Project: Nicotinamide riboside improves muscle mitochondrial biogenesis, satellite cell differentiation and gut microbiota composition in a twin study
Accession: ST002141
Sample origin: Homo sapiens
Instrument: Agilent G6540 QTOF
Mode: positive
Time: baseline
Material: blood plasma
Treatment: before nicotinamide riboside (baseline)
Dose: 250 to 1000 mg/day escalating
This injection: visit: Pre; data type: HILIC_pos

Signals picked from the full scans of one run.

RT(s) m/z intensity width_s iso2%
191 513.420 8.7e2 19 -
191 679.512 4.6e2 9 -
191 239.151 5.3e2 8 -
191 708.496 5.1e2 10 -
191 859.527 4.3e2 4 -
192 194.118 1.9e3 74 -
192 146.054 5.9e2 6 -
192 358.093 4.8e2 6 -
192 203.065 5.6e2 13 -
192 359.124 5.4e2 7 -
193 336.311 9.3e2 7 -
193 285.299 7.3e2 8 -
193 577.520 5.3e2 7 -
193 365.344 4.4e2 14 -
193 174.124 4.4e2 6 -
193 205.087 4.3e2 4 -
194 60.080 1.4e3 3 -
194 407.239 1.0e3 3 -
194 226.107 7.7e2 4 -
194 575.503 7.3e2 5 -
194 659.516 3.9e2 18 -
195 377.327 1.1e3 28 -
195 601.471 5.2e2 20 -
195 496.333 4.6e2 6 -
195 237.232 4.1e2 14 -
195 688.523 4.1e2 6 -
195 234.221 6.8e2 4 -
195 242.223 5.2e2 16 -
195 702.412 4.3e2 10 -
196 358.835 1.6e3 2 -
196 610.715 8.2e2 2 -
196 422.303 7.4e2 5 -
196 392.293 3.8e2 5 -
197 183.005 1.8e3 4 -
197 266.151 7.8e2 4 -
197 780.635 3.8e2 2 -
197 526.427 1.7e3 4 -
197 575.492 7.0e2 9 -
197 189.051 6.6e2 10 -
197 1220.410 5.3e2 10 -
